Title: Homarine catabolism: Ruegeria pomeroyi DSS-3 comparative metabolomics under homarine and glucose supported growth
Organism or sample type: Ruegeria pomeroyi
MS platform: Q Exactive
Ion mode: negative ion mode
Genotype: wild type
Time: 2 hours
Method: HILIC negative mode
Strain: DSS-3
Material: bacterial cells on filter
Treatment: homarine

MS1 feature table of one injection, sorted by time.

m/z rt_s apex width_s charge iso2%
184.0621 235 3.7e4 16 - -
232.9244 236 1.0e5 46 - -
226.9112 236 4.4e4 19 - -
163.0756 237 1.1e5 9 - -
210.0781 238 3.6e4 10 - -
297.1528 239 3.5e4 10 - -
61.0149 240 6.5e4 46 - -
107.0370 240 4.0e4 45 - -
188.9388 240 3.7e4 6 - -
95.9790 241 3.6e5 211 - -
150.0664 241 1.8e5 18 - -
76.9868 241 8.4e4 11 - -
123.0666 241 6.0e4 8 - -
104.0242 241 4.8e4 12 - -
135.0302 241 3.5e4 7 - -
241.2172 241 3.4e4 9 - -
61.0140 241 7.3e4 17 - -
140.0094 241 4.3e4 24 - -
157.0113 241 3.9e4 12 - -
152.0456 241 3.9e4 33 - -
85.0395 241 3.8e4 31 - -
272.8833 242 4.9e4 80 - -
113.0314 242 3.9e4 7 - -
89.0133 243 5.0e4 8 - -
216.0886 243 3.4e4 16 - -
173.9567 244 9.3e4 71 - -
258.9212 244 5.2e4 33 - -
161.0459 245 4.8e4 26 - -
150.0300 245 3.7e4 9 - -
201.0772 245 3.3e4 11 - -
192.0521 246 6.8e4 12 - -
95.9749 247 5.4e4 50 - -
129.0183 247 3.6e4 10 - -
87.0188 247 3.5e4 7 - -
61.0265 249 5.0e4 27 - -
140.0455 250 3.4e4 8 - -
115.0753 251 1.4e5 181 - -
61.0168 251 6.1e4 13 - -
156.9957 251 5.8e4 11 - -
141.0005 252 8.1e4 33 - -
61.0033 252 5.5e4 6 - -
122.9665 252 5.0e4 20 - -
123.9010 252 4.9e4 58 - -
114.9351 252 4.3e4 36 - -
174.9540 253 8.3e4 39 - -
292.1919 254 1.0e5 42 - -
226.9074 254 4.6e4 28 - -
215.1285 254 4.0e4 7 - -
155.9460 255 4.0e4 27 - -
61.0267 256 4.4e4 11 - -
116.0342 256 3.6e4 11 - -
101.0232 257 1.4e5 26 - -
294.1793 257 3.6e4 24 - -
135.9700 257 3.6e4 22 - -
154.9465 258 2.9e5 92 - -
165.0193 258 3.5e4 14 - -
337.3308 258 3.4e4 12 - -
265.1573 260 4.5e4 26 - -
206.0465 261 5.3e4 14 - -
134.0714 262 3.5e5 4 - -
162.0665 262 3.4e5 4 - -
130.0400 262 3.3e5 8 - -
160.0620 262 3.3e5 9 - -
172.0621 262 3.2e5 6 - -
140.0456 262 3.2e5 6 - -
67.0289 262 3.2e5 4 - -
99.0188 262 3.2e5 4 - -
121.0397 262 3.2e5 4 - -
152.0457 262 3.2e5 5 - -
189.0776 262 3.1e5 5 - -
113.0345 262 3.1e5 4 - -
161.0460 262 3.0e5 6 - -
186.0779 262 3.0e5 4 - -
94.0399 262 2.9e5 6 - -
171.0669 262 2.9e5 5 - -
137.0347 262 2.6e5 6 - -
98.0348 262 2.5e5 6 - -
187.0619 262 2.5e5 5 - -
164.0458 262 2.4e5 8 - -
138.0300 262 2.4e5 6 - -
139.0504 262 2.4e5 4 - -
96.0555 262 2.3e5 4 - -
190.0730 262 2.3e5 5 - -
127.0503 262 2.2e5 4 - -
173.0825 262 2.1e5 4 - -
165.0774 262 2.0e5 6 - -
93.0082 262 2.0e5 4 - -
162.0777 262 2.0e5 4 - -
174.0777 262 1.9e5 6 - -
96.0079 262 1.9e5 4 - -
87.0075 262 1.9e5 4 - -
133.0397 262 1.9e5 5 - -
90.0086 262 1.9e5 4 - -
150.0300 262 1.8e5 7 - -
200.0937 262 1.8e5 7 - -
160.0509 262 1.7e5 9 - -
198.0781 262 1.7e5 4 - -
167.0569 262 1.7e5 5 - -
114.0185 262 1.7e5 6 - -
161.0824 262 1.7e5 6 - -
